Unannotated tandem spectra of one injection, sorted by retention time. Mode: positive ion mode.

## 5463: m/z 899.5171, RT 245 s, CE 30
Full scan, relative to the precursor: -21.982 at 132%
102.8577 2
120.0577 2
123.1177 3
125.0016 2
166.1593 3
184.0731 100
185.0778 9
367.2571 3
473.1541 2
498.2875 5
716.4632 3
732.3706 2
811.4833 2
858.9948 2
863.5522 4
864.5499 10

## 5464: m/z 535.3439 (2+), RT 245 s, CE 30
120.0572 27
123.1166 14
134.2172 5
151.4062 5
166.1594 14
178.3205 5
184.0725 8
184.1705 17
202.1069 6
334.7251 9
343.1216 6
366.7601 12
367.2607 16
375.7689 10
432.5298 5
467.3098 7
485.2906 16
517.3563 100
517.8572 67
535.3463 19
567.3684 14
568.3674 6
585.3759 11
868.5530 41
869.5541 17

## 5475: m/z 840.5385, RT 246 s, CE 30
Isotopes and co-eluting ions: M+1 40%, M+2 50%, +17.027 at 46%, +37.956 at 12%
184.0731 100
185.0763 3

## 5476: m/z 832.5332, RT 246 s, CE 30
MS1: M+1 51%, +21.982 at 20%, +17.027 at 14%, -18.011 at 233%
184.0731 100
185.0765 4
832.5317 3

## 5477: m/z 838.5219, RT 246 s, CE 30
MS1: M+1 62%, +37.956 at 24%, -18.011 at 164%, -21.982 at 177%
184.0731 100
185.0757 3
655.4465 3
838.5255 2

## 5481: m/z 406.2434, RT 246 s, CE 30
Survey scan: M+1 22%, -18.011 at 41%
55.1493 84
57.4640 80
79.5874 92
97.0651 100
131.8007 80
135.2162 84
149.8506 78
155.4828 80

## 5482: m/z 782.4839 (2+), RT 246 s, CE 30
159.0651 7
166.1588 13
184.0732 100
202.1066 19
216.1229 98
217.1263 9
284.1855 8
284.6834 7
285.1818 15
298.2014 23
367.2603 7
391.7441 16
432.7834 9
485.2844 10
499.3036 16
533.3326 15
533.8320 12
574.3734 12
574.8716 9
581.3784 8
674.9222 17
675.4265 15
699.4052 8
782.4824 74
982.5822 14
983.5919 8
1265.7587 15
1266.7659 13

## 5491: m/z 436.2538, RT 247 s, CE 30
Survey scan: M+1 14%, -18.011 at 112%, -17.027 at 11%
50.2738 65
63.0773 100
65.2567 77
66.6544 78
72.2220 72
103.1878 79
336.8524 76

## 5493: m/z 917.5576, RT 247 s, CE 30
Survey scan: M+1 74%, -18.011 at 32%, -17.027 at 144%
102.0908 4
104.1073 2
123.1171 4
125.0000 2
146.9831 2
166.1597 4
184.0526 5
184.0732 100
185.0767 11
202.1076 4
216.1233 4
485.2831 2
486.2939 3
917.5443 3

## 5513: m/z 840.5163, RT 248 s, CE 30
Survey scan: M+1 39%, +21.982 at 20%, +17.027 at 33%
124.9997 2
184.0732 100
185.0763 2
840.5247 2

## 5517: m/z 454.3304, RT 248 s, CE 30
62.0598 23
97.1016 18
310.3130 29
349.2679 20
353.3546 100

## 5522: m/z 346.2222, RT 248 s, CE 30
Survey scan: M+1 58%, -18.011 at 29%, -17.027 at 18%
80.1298 86
111.3497 100
120.2137 92
129.8283 100
172.7193 100

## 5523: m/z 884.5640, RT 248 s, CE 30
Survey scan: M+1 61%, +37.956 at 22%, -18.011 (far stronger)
124.9998 2
184.0731 100
185.0768 3
701.4738 3
884.5628 4

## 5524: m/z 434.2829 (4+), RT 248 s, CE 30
184.0746 63
193.1151 45
193.1395 75
194.4189 42
202.1073 100
216.1242 56
284.6830 76
344.2769 50

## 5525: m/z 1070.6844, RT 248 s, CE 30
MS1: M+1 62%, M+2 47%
114.9683 5
120.0574 3
123.1167 5
166.1592 22
167.1624 6
184.0739 4
184.1695 22
185.1725 3
285.1837 3
367.2602 4
467.3447 3
651.4470 4
668.4625 3
751.5394 2
762.1629 3
951.6328 2
952.6270 5
1027.2871 2
1033.7035 19
1034.4216 4
1034.7053 100
1034.9847 3
1035.7131 5

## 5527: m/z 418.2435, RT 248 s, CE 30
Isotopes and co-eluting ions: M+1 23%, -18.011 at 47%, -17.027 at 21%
88.1122 100
90.9828 38
109.1009 48
133.8806 32
133.9323 39
259.8860 37

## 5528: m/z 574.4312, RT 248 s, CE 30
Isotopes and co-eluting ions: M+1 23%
74.0963 100
88.1125 20
97.0638 19
294.8821 18

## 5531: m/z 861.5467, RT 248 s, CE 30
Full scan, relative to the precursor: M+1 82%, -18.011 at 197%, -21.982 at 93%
184.0732 100
185.0761 5
679.4453 12
803.4429 3

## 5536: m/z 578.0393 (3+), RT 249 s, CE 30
184.1693 11
202.1072 38
216.1229 48
284.1852 16
284.6829 23
285.1831 18
325.7224 12
334.7275 34
375.7655 11
391.7431 23
392.2450 8
426.2724 11
439.6335 8
476.3175 15
485.2858 25
506.6655 30
506.9996 26
507.3337 10
533.3329 9
567.3651 12
578.0395 100
585.3748 15
699.4053 12
717.9581 13
718.4592 11
768.4639 9
774.9695 10
868.5532 14

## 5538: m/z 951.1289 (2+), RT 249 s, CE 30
166.1586 13
184.1693 47
202.1072 13
285.1807 15
302.1962 9
367.2583 5
385.2701 17
467.3520 9
517.3569 6
617.9097 5
658.9457 10
659.4453 8
668.4464 8
759.4968 11
759.9964 13
800.5370 16
801.0352 23
801.5355 6
901.0923 7
901.5847 7
951.1282 100
1151.7311 8
1152.7338 7
1434.9084 9
1435.9117 12
1718.0916 10
1719.0811 12
1720.0796 7

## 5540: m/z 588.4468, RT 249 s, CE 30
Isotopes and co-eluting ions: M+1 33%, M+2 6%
65.1879 6
71.6970 7
88.1120 100
104.2158 6
147.9118 6
149.6724 7

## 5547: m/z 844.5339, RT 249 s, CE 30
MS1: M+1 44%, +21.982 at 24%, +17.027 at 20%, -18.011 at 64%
184.0732 100
185.0765 5

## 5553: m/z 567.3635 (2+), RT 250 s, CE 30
123.1172 16
166.1600 6
172.5443 3
202.1067 30
284.1861 5
284.6836 6
285.1827 5
325.7233 10
367.2632 4
384.7348 9
385.2373 4
405.2372 4
406.2615 4
425.7728 17
426.2735 20
426.7754 5
485.2867 7
526.3246 49
526.8268 26
567.3655 100
685.3908 4
768.4629 6
1011.6080 5

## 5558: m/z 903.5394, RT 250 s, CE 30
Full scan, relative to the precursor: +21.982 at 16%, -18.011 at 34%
124.9996 2
184.0731 100
185.0770 3
721.4969 2
866.5643 4

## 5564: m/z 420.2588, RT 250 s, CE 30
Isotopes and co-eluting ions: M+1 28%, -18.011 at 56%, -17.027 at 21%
66.0878 69
95.0737 77
113.0596 68
149.0737 61
184.0721 100
219.9421 66
227.7982 74
385.0011 74
392.7898 64
402.3207 75

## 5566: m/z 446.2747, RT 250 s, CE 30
88.1122 100
102.1278 54
109.1012 42
192.2153 34

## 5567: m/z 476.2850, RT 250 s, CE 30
102.0914 54
102.9455 31
123.1170 86
184.1337 44
184.1706 36
202.0799 28
202.1071 100
240.2997 34
269.1360 28
284.1832 32
285.1879 56
327.2279 37
334.7276 62
335.7352 36

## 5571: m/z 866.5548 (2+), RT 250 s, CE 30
166.1591 16
184.0732 55
184.1694 36
202.1073 20
216.1229 56
284.1864 9
285.1813 16
298.2012 15
367.2591 8
385.2687 12
485.2845 10
499.3018 13
517.3535 8
617.9048 9
658.9464 8
659.4497 10
674.9183 10
675.4227 7
715.9556 8
716.4617 11
759.4957 11
759.9961 12
866.5566 100
1151.7339 10
1152.7333 7
1434.9163 10
1435.9136 12
1548.9415 7

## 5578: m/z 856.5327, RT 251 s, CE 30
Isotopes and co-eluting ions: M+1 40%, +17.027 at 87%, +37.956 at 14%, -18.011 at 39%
124.9999 2
184.0732 100
185.0766 5
673.4477 3

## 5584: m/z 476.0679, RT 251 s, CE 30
59.0604 77
73.8776 31
88.1119 66
102.0914 64
123.1172 100
159.9930 35
202.1079 64
284.6839 87
323.3132 36
357.7095 37

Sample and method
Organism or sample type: Caenorhabditis elegans
Acquired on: Thermo Orbitrap ID-X Tribrid
Medium: NGM plates with OP50, 51 mM NaCl
Method: positive mode lipidomics, C18
Time: day 1 adult
Material: whole worms (day 1 adults)
Genotype: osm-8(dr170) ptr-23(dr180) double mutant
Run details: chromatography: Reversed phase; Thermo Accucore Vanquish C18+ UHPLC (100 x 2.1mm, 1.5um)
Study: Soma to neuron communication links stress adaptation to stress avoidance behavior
